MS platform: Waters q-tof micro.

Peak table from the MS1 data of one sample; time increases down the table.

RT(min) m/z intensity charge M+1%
5.68 746.570 2.9e3 - -
5.68 863.673 1.8e3 - -
5.68 880.675 1.5e3 - -
5.68 579.535 1.4e3 - -
5.68 746.607 5.7e3 - -
5.68 851.671 3.9e3 - -
5.68 840.571 1.8e3 - -
5.68 709.517 8.5e3 1 48
5.68 688.589 8.4e3 1 52
5.68 825.646 6.4e3 - -
5.68 788.616 4.4e3 - -
5.68 802.572 3.7e3 - -
5.68 842.572 2.4e3 - -
5.68 671.560 1.9e3 1 54
5.68 834.619 1.6e3 1 58
5.68 813.615 1.6e3 - -
5.69 693.544 1.1e4 1 44
5.69 819.653 3.1e3 - -
5.69 862.663 3.0e3 - -
5.69 338.342 2.8e3 1 31
5.69 834.627 2.1e3 1 47
5.69 778.567 1.3e3 - -
5.69 822.634 1.1e4 1 48
5.69 820.585 8.7e3 1 51
5.69 838.617 3.7e3 - -
5.69 840.645 3.6e3 - -
5.69 657.578 3.0e3 - -
5.69 666.640 2.8e3 - -
5.69 810.602 2.5e3 - -
5.69 736.546 1.8e3 1 52
5.69 790.626 1.7e3 - -
5.69 341.306 1.2e4 1 21
5.69 768.589 8.0e3 1 44
5.69 828.685 7.8e3 1 38
5.69 690.602 6.4e3 1 50
5.69 361.277 2.5e3 - -
5.69 287.236 2.3e3 - -
5.69 794.606 1.7e3 - -
5.69 783.575 1.7e3 - -
5.69 627.533 1.4e3 - -
5.70 645.541 1.0e4 1 36
5.70 874.634 4.3e3 1 69
5.70 753.561 3.3e3 - -
5.70 848.644 2.8e3 1 55
5.70 803.656 2.7e3 - -
5.71 734.573 5.0e3 1 47
5.71 720.555 3.6e3 - -
5.72 752.557 7.2e3 - -
5.72 787.603 2.3e3 - -
5.72 855.667 2.0e3 - -
5.72 722.511 1.4e3 - -
5.72 605.544 2.2e3 - -
5.72 797.616 2.0e3 - -
5.72 392.294 1.7e3 - -
5.72 763.608 1.4e3 - -
5.72 666.602 4.8e3 - -
5.72 726.541 2.1e3 - -
5.72 812.618 2.0e3 - -
5.72 733.587 2.0e3 - -
5.72 813.697 1.6e3 - -
5.72 665.464 1.5e3 - -
5.73 622.546 2.7e3 - -
5.73 920.698 2.1e3 1 24
5.73 589.552 1.5e3 - -
5.73 918.696 1.0e4 - -
5.73 783.594 2.6e3 - -
5.73 1186.021 7.3e3 1 82
5.73 621.546 6.3e3 1 42
5.74 586.541 1.2e4 1 47
5.74 607.471 1.1e4 1 42
5.74 595.530 1.1e4 1 43
5.74 636.489 2.4e3 - -
5.74 605.550 2.4e3 - -
5.74 746.577 2.1e3 - -
5.74 1160.001 2.1e3 1 65
5.74 919.698 6.1e3 - -
5.74 664.458 4.0e3 - -
5.74 569.516 2.6e3 1 40
5.74 667.603 2.0e3 1 48
5.74 808.605 1.6e3 1 61
5.75 604.539 5.5e3 - -
5.75 914.664 3.6e3 1 61
5.75 853.693 2.1e3 - -
5.75 1188.030 2.3e3 - -
5.75 788.608 2.0e3 - -
5.75 850.653 5.0e3 1 58
5.75 311.262 2.9e3 - -
5.75 654.589 2.1e3 - -
5.76 756.591 1.2e4 - -
5.76 338.342 3.0e3 - -
5.76 655.579 1.5e3 - -
5.76 758.602 3.2e3 - -
5.76 855.605 2.9e3 1 56
5.76 634.611 2.3e3 - -
5.76 789.652 1.5e3 - -
5.76 874.699 4.5e3 - -
5.76 994.715 4.3e3 1 73
5.76 954.717 1.4e3 1 64
5.77 819.655 8.7e3 1 29
5.77 670.548 3.2e3 1 29
